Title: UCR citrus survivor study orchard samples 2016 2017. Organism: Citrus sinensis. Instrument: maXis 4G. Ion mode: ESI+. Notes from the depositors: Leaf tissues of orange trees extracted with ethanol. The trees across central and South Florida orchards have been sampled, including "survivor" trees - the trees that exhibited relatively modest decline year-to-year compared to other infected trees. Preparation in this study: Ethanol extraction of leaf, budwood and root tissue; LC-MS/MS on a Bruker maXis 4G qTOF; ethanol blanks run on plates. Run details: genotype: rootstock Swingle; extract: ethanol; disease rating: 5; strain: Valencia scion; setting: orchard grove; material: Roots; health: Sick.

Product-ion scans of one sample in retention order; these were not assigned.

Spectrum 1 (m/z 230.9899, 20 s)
84.9612 39
125.0229 37
140.0174 32
143.0167 54
145.0094 32
176.0413 54
183.0883 35
186.0710 34
186.1002 53
188.0794 55
190.0592 35
211.0754 33
212.0067 79
212.9991 36
214.0508 39
229.0832 39
229.1544 73
230.9901 100

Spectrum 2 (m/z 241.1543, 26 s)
85.0304 7
99.0312 5
115.0551 4
131.0459 4
170.9892 5
183.1109 4
183.9828 4
189.0542 11
194.9794 3
196.0888 8
197.1028 4
202.0578 5
204.0354 5
207.0438 4
219.0641 4
222.0503 3
225.0922 4
241.1568 100

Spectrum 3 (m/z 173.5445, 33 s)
97.0041 5
103.9572 6
112.0262 4
119.0185 5
128.0236 9
133.0201 3
144.0265 5
145.0476 5
148.0383 4
150.0131 7
158.9943 5
161.0344 3
162.0350 14
162.1518 5
170.0580 6
171.0134 5
171.0422 100
172.0444 4

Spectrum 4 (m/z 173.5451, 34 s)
97.0259 10
98.9723 8
99.0392 3
106.9894 5
110.9760 5
114.9533 4
119.0178 7
128.0206 8
132.0112 4
133.0155 3
137.0302 6
148.0379 5
149.0283 7
149.9944 6
162.0391 24
165.0309 5
170.0398 7
171.0400 100

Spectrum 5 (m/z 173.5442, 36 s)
88.0124 2
89.9773 4
90.9883 3
106.0250 3
111.9774 3
115.0023 2
128.0225 3
133.9789 2
137.0297 2
139.0283 3
148.0199 3
148.0395 5
150.0147 2
152.0464 3
161.0090 3
162.0370 15
163.0456 3
171.0412 100

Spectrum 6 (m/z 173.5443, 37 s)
103.9575 4
110.9748 5
119.0188 10
120.0256 4
127.0316 4
132.0287 5
132.9624 4
137.0266 3
139.0289 4
141.0286 5
148.0398 5
153.0304 3
158.9977 6
161.0192 4
162.0055 5
162.0354 19
162.1959 5
171.0414 100

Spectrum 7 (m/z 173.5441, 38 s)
98.9715 9
102.9699 7
109.0281 6
115.0072 6
128.0210 12
132.0186 6
140.9810 7
143.0238 5
150.0278 7
154.9463 7
157.0430 7
161.0109 11
161.0324 5
162.0375 29
162.1641 8
166.9375 11
171.0081 7
171.0414 100

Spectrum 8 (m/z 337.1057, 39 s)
143.0128 9
156.0089 7
158.0552 7
163.1524 8
197.9722 8
201.0936 6
204.1288 8
215.0888 6
234.1444 9
263.0261 7
266.7536 9
290.8971 11
292.1197 7
301.0485 8
305.0109 8
316.8929 7
319.0038 7
337.1076 100

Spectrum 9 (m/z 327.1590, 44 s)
97.0268 5
120.0801 5
152.9586 5
165.0720 9
197.9401 5
213.0553 5
239.0699 11
241.0531 7
242.0637 6
255.0591 9
262.9322 6
264.9115 5
271.0933 22
285.1147 15
297.1136 9
303.9456 5
325.1002 14
327.1579 100

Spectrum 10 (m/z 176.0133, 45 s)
91.9392 17
106.9934 24
116.9585 25
122.9626 38
131.0335 21
152.9565 34
155.0139 19
156.9638 100
170.0494 17

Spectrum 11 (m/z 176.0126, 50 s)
138.9487 46
150.0039 36
151.9077 23
156.9613 100
157.9469 23
158.0039 59
158.9547 46
158.9777 26
159.0581 30
161.0504 43
164.0391 35
168.0299 41

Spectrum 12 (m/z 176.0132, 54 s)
84.9615 98
88.9508 63
116.9479 61
117.0806 59
122.0192 26
125.9564 52
135.9441 59
141.0871 100
156.9580 67
157.0579 59
158.9730 93
162.0197 72
176.0164 67

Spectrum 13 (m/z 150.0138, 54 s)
82.0145 15
84.9591 12
122.0178 13
123.0456 12
128.0177 28
132.0062 23
150.0153 100

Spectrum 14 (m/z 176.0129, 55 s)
84.9615 23
103.9944 38
120.9512 25
125.0004 62
134.9843 35
137.0204 19
145.0613 20
150.0188 13
156.9621 100
156.9796 35
158.0013 23
158.9672 19
159.0762 24
164.0074 36
176.0156 24

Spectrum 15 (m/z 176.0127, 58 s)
106.9915 60
119.0809 38
129.9796 26
135.9693 40
137.0213 29
138.9501 22
139.0044 29
145.0249 25
149.0995 36
152.9460 35
156.9541 20
157.9957 45
158.9692 26
161.0379 72
169.9486 14
170.9448 20
170.9696 40
176.0110 100

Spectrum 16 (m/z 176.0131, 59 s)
116.9758 37
134.9235 38
149.0620 38
151.9651 42
156.9659 100
158.9613 35
159.0407 50
161.0652 27

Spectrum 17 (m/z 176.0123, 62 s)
84.9607 47
110.0637 49
114.0097 51
128.0244 70
156.9548 100
158.9617 49
159.0045 70
165.0046 77
165.9915 58
170.9617 37

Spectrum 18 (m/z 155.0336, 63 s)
109.9561 11
113.9616 9
134.9412 11
137.0227 89
139.8182 18
142.9850 38
155.0320 100

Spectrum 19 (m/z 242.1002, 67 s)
105.0314 7
120.9812 8
127.0858 8
128.0668 6
134.9992 10
144.0548 7
171.0428 9
175.0402 19
181.0181 9
186.0343 8
187.0337 11
189.0456 6
201.0555 15
220.0696 10
225.0936 7
230.0575 13
231.0373 9
242.1023 100

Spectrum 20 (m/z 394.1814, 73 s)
86.0330 5
146.0918 11
171.0651 6
189.0744 11
190.0823 7
196.1164 5
218.0736 6
232.0963 54
233.0990 13
234.0808 7
246.0786 7
248.1220 8
255.0928 9
263.0525 5
292.0588 5
308.1457 96
309.1522 12
394.1790 100

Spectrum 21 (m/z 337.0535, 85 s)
84.9250 3
85.0260 3
105.0344 5
119.0479 5
147.0438 61
148.0453 3
163.0612 4
179.0007 3
179.0364 3
215.0234 6
284.0602 3
300.0755 3
301.0689 3
304.1129 4
311.0338 3
317.0330 3
335.0207 3
337.0508 100

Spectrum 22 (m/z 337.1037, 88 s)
85.0300 7
123.0455 6
144.0340 6
145.0260 10
146.0258 8
147.0487 6
155.0740 8
176.0405 6
204.0166 8
209.0048 7
213.0433 7
231.0593 6
246.0777 9
294.9200 9
295.1573 8
297.0615 6
318.0777 8
337.1059 100

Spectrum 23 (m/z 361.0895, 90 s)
87.0752 5
147.0450 11
157.1245 5
158.1372 6
163.0665 7
163.0805 6
165.0633 5
175.1074 14
177.0574 4
185.1301 14
215.0515 7
235.0301 7
249.0788 4
269.0664 4
280.0658 4
289.0622 7
344.1155 5
361.0895 100

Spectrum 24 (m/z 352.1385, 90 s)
115.0527 19
148.0331 16
157.0977 16
177.0279 20
179.0253 22
190.0859 95
192.0597 65
216.0906 15
231.0481 16
233.0297 21
247.1310 15
284.1563 21
331.0947 16
337.0932 22
341.1631 15
350.0117 17
350.1462 34
352.1420 100

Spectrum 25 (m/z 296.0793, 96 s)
97.0267 10
105.0330 63
124.9889 5
163.0388 100
164.0438 9
185.0125 10
200.0329 6
201.0097 5
203.0201 11
219.0218 8
237.0284 11
237.0541 7
255.0137 6
255.0541 6
264.0599 12
273.0631 95
282.0799 5
291.0287 9

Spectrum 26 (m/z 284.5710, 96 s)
85.0259 9
111.0440 7
116.9864 8
161.0188 8
163.0385 100
170.0250 9
179.0258 7
186.9610 7
203.0187 9
205.0562 7
218.9979 7
222.0626 7
236.9922 7
255.0545 10
264.0565 13
265.0856 7
273.0614 42
282.0805 8

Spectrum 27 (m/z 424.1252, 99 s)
146.1187 19
147.0444 20
163.0724 18
176.0696 100
200.0678 20
203.1864 27
217.0790 20
223.0760 22
225.0100 21
245.1045 19
266.9612 23
299.0276 18
319.1127 21
345.3152 21
372.7135 24
405.1868 30
422.0891 36
422.1598 29

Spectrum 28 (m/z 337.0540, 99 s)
86.0977 50
105.0353 39
145.0585 42
147.0433 73
153.0876 43
158.9840 38
162.9851 41
175.0414 49
205.0871 86
207.0655 47
208.0606 38
229.1222 43
245.0762 41
279.0474 43
279.0636 64
294.9154 43
321.1696 41
337.0576 100

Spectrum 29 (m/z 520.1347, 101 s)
85.0273 4
178.0250 4
193.0491 100
194.0513 11
215.0333 7
219.0175 3
237.0300 2
270.0040 3
270.0567 4
279.0634 4
309.0283 2
321.0283 3
331.0990 9
355.1014 23
356.1027 3
424.1152 3
501.1618 4
520.1332 53

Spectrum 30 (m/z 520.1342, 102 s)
85.0271 3
178.0293 4
193.0496 100
194.0533 11
215.0325 16
219.0161 4
237.0276 4
270.0033 3
279.0619 4
309.0313 3
327.0391 3
331.0999 15
341.1366 2
355.1028 28
356.1061 5
377.0765 3
501.1618 10
520.1362 64

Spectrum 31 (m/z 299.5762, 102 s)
85.0283 11
127.0375 19
142.9816 9
157.0161 8
158.9928 12
178.0239 16
187.9725 10
193.0226 10
193.0496 63
194.0545 15
209.0088 8
215.0340 14
237.0665 8
270.0547 9
279.0339 9
279.0655 100
280.0539 8
288.0723 22

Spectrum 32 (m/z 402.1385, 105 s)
86.0320 6
91.0368 6
99.0425 9
105.0338 17
120.0812 6
121.0283 7
134.0498 16
136.0380 17
145.0292 33
177.0533 100
178.0524 6
225.0918 7
230.1005 8
281.1059 7
315.0684 8
342.1374 6
384.0536 6
402.1409 9

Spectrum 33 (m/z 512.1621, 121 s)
121.0338 11
175.0343 13
187.0426 11
193.0507 32
208.0588 13
229.0845 100
238.0687 12
243.0471 16
245.0629 11
259.1041 11
269.0769 18
281.0784 20
313.0766 11
392.1394 28
509.1333 15
509.1741 23
509.2096 15
512.1639 11

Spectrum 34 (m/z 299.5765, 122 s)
106.0347 16
151.1086 17
153.0075 17
175.0405 25
193.0484 100
219.0197 21
222.0860 64
223.0674 17
231.0300 17
239.0184 19
255.0536 20
280.0999 22
282.3466 17
285.0419 28
288.0672 51
288.1050 97
291.0148 17
291.0376 35

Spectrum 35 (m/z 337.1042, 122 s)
122.0294 4
129.0448 4
140.0221 5
193.0511 6
193.1094 4
210.1561 7
211.0174 5
214.0516 4
219.1086 4
228.1108 6
293.0628 5
294.9194 4
312.9304 5
316.0830 5
320.1882 5
327.0594 8
335.2734 4
337.1059 100

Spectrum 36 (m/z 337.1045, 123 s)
115.0554 6
137.0584 5
193.0464 5
198.0952 8
214.0186 5
228.0333 4
229.0901 7
231.0762 8
234.9881 5
289.0336 4
289.0710 11
298.0925 5
302.0961 6
312.9283 5
316.7408 5
323.0389 5
335.1478 5
337.1061 100

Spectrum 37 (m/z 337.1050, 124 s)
199.0775 5
207.0235 6
207.0660 14
221.0812 5
227.0263 6
259.0884 6
260.9768 5
266.0263 5
289.0631 5
289.7758 5
293.1330 5
295.9188 5
299.9717 6
304.0483 5
312.9265 5
321.1513 5
323.0554 7
337.1047 100

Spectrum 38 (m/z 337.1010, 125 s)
128.0691 6
145.0165 5
179.0242 5
179.0786 6
195.0108 6
207.0651 18
218.9974 6
225.1378 6
245.0618 5
252.0792 7
263.0868 6
278.0569 6
285.0602 11
286.2449 6
305.0754 5
323.0569 7
335.0748 7
337.1017 100

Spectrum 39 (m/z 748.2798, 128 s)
157.0104 8
187.1016 10
207.0217 9
207.0641 31
218.1232 24
229.0713 9
249.0597 12
267.0231 12
283.1474 9
298.0667 14
325.1647 9
380.1729 100
381.1638 13
586.2245 26
613.4904 10
746.1779 11
746.2665 9
748.2822 70

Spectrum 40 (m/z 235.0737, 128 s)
85.0277 4
98.9755 4
124.9958 6
127.0309 32
129.0526 3
146.9984 5
147.0436 3
171.0490 11
175.0381 21
179.0304 3
186.1050 39
187.0393 15
197.0680 3
203.0690 100
216.1072 3
223.0892 3
230.0965 70
235.0740 52

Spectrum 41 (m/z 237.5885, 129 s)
127.0323 34
128.0348 2
175.0379 24
176.0438 3
186.1062 34
187.0394 12
187.1110 6
203.0701 100
204.0740 19
205.0782 2
230.0964 58
231.0964 8
232.0961 4

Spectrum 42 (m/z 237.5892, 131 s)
91.0530 7
99.0473 7
127.0326 28
128.0280 8
155.0304 7
162.0553 7
165.0836 11
175.0383 21
179.0735 6
186.1063 17
187.0376 7
187.1070 11
190.0620 6
203.0677 100
204.0722 7
219.0617 7
230.0965 40
231.0980 17

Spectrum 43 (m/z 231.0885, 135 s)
81.0717 10
121.0526 12
127.0416 12
128.9852 13
129.0713 16
143.0122 18
175.0349 17
175.0735 14
176.0416 47
202.0444 10
212.0798 13
214.1739 14
215.0657 16
218.0817 17
219.0722 14
222.0815 28
229.0836 12
231.0893 100

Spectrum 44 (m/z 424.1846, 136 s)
85.0274 22
145.0488 10
151.0740 8
159.1157 7
161.1319 12
179.1455 14
189.1239 7
207.1389 41
225.1476 100
226.1557 11
243.1589 60
263.0922 7
265.1428 12
299.1169 14
317.1250 7
341.1272 10
343.1612 19
405.1224 9

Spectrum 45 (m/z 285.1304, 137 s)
104.9698 6
159.1181 8
173.0432 7
187.0625 9
199.0397 8
200.0397 9
202.0438 7
210.0535 8
215.0529 12
227.2522 6
229.0686 8
235.0895 6
243.0529 13
258.0738 8
263.0895 6
267.0773 6
274.0984 6
285.1294 100

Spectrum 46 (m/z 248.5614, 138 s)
124.9899 9
143.0006 11
151.0388 100
152.0430 19
156.9715 6
160.9854 6
167.0667 6
169.0505 10
179.0226 19
202.9947 8
203.0225 41
210.0987 11
221.0330 34
228.1027 11
237.0531 49
237.2709 7
246.0602 45
247.0548 7

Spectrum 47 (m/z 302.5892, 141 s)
85.0272 14
97.0293 19
105.0325 78
116.9839 19
177.0077 23
189.0061 14
191.0376 24
201.0089 32
219.0161 53
224.1062 100
225.1079 14
237.0265 58
255.0406 18
261.0311 15
279.0368 53
280.0629 24
298.0754 63
301.0718 19

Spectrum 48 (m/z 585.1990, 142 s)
105.0328 19
167.0707 14
219.0208 12
224.1061 56
225.1029 7
237.0285 17
245.0616 9
279.0364 11
280.0667 15
298.0732 27
303.0883 17
340.0831 8
341.0920 8
365.1048 51
405.1875 15
423.1505 13
426.1479 21
585.1981 100

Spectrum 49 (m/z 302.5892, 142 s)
105.0327 100
146.0269 19
161.0263 19
200.0434 18
201.0102 24
219.0184 54
224.1080 94
237.0279 68
255.0367 22
259.0959 14
275.0782 16
279.0382 88
280.0623 22
281.0834 32
284.0758 16
298.0742 72
299.0872 19
301.0731 16

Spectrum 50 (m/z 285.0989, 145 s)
84.0131 37
86.1038 34
133.1024 39
141.0895 42
171.0326 37
207.0620 39
229.0745 27
242.0794 94
242.3052 40
251.0868 41
263.1081 28
264.0746 35
264.0972 28
269.9125 29
279.1775 32
282.1306 34
283.0002 29
285.1019 100

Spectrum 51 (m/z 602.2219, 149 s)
144.0781 4
147.1116 3
175.0350 5
182.0636 3
190.0871 8
207.0663 3
234.1116 100
235.1163 4
249.0687 3
345.2250 3
346.2533 3
357.1763 3
363.0141 3
396.1665 14
599.1662 6
599.2097 4
600.2195 3
602.2242 56

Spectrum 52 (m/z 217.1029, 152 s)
91.0540 2
93.0690 4
106.0628 2
116.0506 10
121.0644 88
122.0702 7
134.0592 100
135.0632 11
152.0725 3
170.0405 3
181.1177 3
184.0550 2
193.0548 4
209.0924 4
214.0634 2
217.1023 18

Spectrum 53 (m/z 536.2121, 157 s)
97.0300 5
105.0340 23
134.0592 8
224.1066 100
225.1089 13
228.1293 5
231.1079 6
242.0820 5
242.1164 62
245.0798 12
247.0963 8
290.0584 6
298.0743 10
335.0657 5
478.1143 6
529.6750 6
533.1693 16
534.1810 11

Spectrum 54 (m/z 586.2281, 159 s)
147.0434 3
174.0915 3
175.0384 10
200.1067 3
207.0652 18
208.0685 2
218.1177 20
219.1198 2
228.1010 2
336.1415 2
380.1690 57
381.1736 11
586.2278 100

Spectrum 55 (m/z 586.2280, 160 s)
119.0468 2
147.0430 3
172.1112 1
174.0901 6
175.0394 11
200.1075 4
207.0648 17
208.0693 3
218.1170 19
219.1208 3
228.1001 2
260.1323 1
336.1497 3
380.1707 57
381.1772 10
382.1831 1
584.2437 1
586.2280 100

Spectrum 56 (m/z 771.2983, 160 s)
105.0317 4
121.0635 13
122.0612 4
138.0898 4
175.0613 3
224.1071 30
225.1100 14
231.0435 3
242.1152 3
378.1097 4
476.1479 6
494.1642 7
512.1804 9
529.1638 3
530.1870 43
531.1893 7
548.2007 4
771.2981 100

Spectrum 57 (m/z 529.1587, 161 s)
245.0800 100
281.1040 14
285.0729 31
299.1210 39
317.1293 43
341.1287 16
355.1373 13
359.1380 16
383.1324 19
443.1641 26
485.1695 22
486.1769 12
489.1392 23
493.1278 16
527.1708 17
527.2098 22
527.2490 17
529.1528 68

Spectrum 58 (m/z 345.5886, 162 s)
87.0444 9
105.0338 100
177.0085 14
195.0170 10
201.0026 26
219.0179 32
224.1089 72
225.1039 9
226.9886 8
234.0426 14
237.0274 40
261.0269 8
279.0388 43
294.0856 8
303.0872 17
312.1041 7
321.0487 8
335.0641 10

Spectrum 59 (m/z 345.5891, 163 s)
105.0337 100
158.9996 12
177.0926 9
196.0728 10
201.0119 16
201.0462 11
202.9820 9
219.0118 23
224.1090 63
237.0281 37
244.9993 15
254.2404 12
269.0049 22
279.0361 61
294.9623 10
298.0769 13
321.0437 10
324.0989 24

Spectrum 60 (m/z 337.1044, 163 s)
113.0631 6
134.0589 5
145.1010 5
175.0329 6
177.0088 5
178.0059 5
209.0410 5
218.0993 5
263.0438 5
263.0668 8
265.0821 5
276.9061 5
287.0496 5
296.0710 7
304.1006 6
312.9232 12
315.0988 7
337.1058 100

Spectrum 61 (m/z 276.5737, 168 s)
119.0495 12
124.9909 15
143.0010 8
147.0445 23
161.0109 17
175.0397 63
177.0072 6
179.0240 18
185.0130 7
203.0202 29
207.0653 100
213.0414 7
221.0352 19
222.0467 31
256.0612 46
263.0397 7
265.0634 18
266.0661 6

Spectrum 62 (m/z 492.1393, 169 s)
85.0304 4
119.0492 6
147.0469 8
161.0628 4
175.0390 25
187.0399 6
205.1218 4
207.0641 100
208.0682 12
225.0933 5
229.0859 13
247.0971 19
369.1153 13
370.1195 6
409.1081 53
410.1103 5
440.1205 5
492.1441 4

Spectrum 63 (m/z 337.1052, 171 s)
158.9653 5
175.0387 8
176.0419 8
177.0547 6
214.1257 6
231.1003 22
234.9995 5
251.0284 5
253.0875 5
294.9144 20
298.0807 10
300.1596 6
301.0005 6
304.1021 5
305.0219 6
307.0863 7
308.7666 5
337.1058 100

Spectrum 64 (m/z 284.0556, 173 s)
115.0384 16
116.9847 14
159.0022 14
159.0439 22
164.9023 10
177.0000 11
207.0185 14
213.0628 13
219.0187 10
229.0856 28
237.0426 12
239.1510 11
245.0835 100
246.0831 23
262.0653 15
265.0053 14
275.0504 11
284.0555 65

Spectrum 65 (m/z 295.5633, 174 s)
85.0252 15
110.9762 27
123.0414 21
127.0364 18
145.0511 21
177.0072 17
181.0851 23
187.0326 15
189.0563 38
197.0470 16
232.0489 32
245.0573 23
245.0825 62
259.0963 33
275.0512 49
284.0570 100
293.0549 43
294.0533 17

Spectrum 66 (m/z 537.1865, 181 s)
173.0820 21
175.0402 12
176.0719 30
177.0699 7
200.0717 97
207.0630 9
218.0827 59
253.0790 6
275.1936 7
281.0789 9
299.0890 8
339.1848 7
344.1089 41
362.1244 36
363.1253 14
374.0333 9
490.1584 6
537.1855 100

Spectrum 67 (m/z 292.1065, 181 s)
96.0872 9
122.1064 8
123.0429 9
147.1180 16
157.0751 13
214.0178 21
216.1119 10
218.0821 10
219.0123 10
249.0842 9
251.0697 26
256.0917 9
271.1062 15
280.0703 13
280.1071 8
287.0809 10
288.7581 16
292.1033 100

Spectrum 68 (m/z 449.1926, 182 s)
90.9724 16
97.0312 12
121.0638 16
145.0636 16
155.9982 14
159.0794 16
168.0740 13
179.0760 13
223.1024 20
237.1209 14
251.0815 18
259.0883 12
280.1357 13
354.1789 13
367.1629 13
429.1945 14
447.1561 14
449.1924 100

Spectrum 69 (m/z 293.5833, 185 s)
98.9740 21
105.0330 80
158.9987 20
175.0258 17
177.0056 39
191.0231 18
193.0374 19
219.0194 35
224.1058 100
225.1084 21
243.0151 24
245.0819 40
251.0668 26
261.0281 51
265.0204 17
269.0726 20
272.0937 21
284.0551 38

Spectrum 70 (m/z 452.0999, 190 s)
144.0118 4
147.0430 3
175.0416 22
187.0382 9
188.0399 4
202.0804 3
203.0693 100
204.0744 8
205.0903 4
208.0265 5
214.0956 4
245.0794 62
246.0867 6
288.0873 8
303.0666 3
440.1092 4
450.2098 3
452.1040 17

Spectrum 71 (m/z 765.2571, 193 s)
421.2038 17
439.2130 16
457.2302 10
465.1934 7
483.2040 27
484.2080 11
493.1498 10
501.2180 16
581.1761 14
589.2091 10
599.1876 8
641.1965 8
675.2478 7
701.2139 100
702.2132 31
703.2044 10
719.2226 17
762.3078 7

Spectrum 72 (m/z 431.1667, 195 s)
153.0673 4
168.0909 2
183.1125 100
184.1146 11
192.0653 2
224.1052 3
232.0971 2
431.1643 17

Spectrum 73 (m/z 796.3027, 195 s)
105.0327 12
127.0389 5
175.0438 3
213.0924 3
224.1074 100
225.1101 18
242.0712 4
242.1173 50
243.1232 6
253.0729 3
380.1638 3
415.1258 4
421.7951 3
436.1627 3
656.2311 6
692.2570 14
693.2537 7
796.2915 12

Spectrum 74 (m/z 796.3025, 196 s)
105.0327 20
145.0499 16
176.0469 7
177.0048 6
224.1063 100
225.1107 13
242.1173 51
274.0723 6
340.1222 13
341.1221 9
369.1195 7
403.7671 5
656.2366 9
692.2430 16
712.2250 6
775.2476 10
777.2318 7
796.3046 12
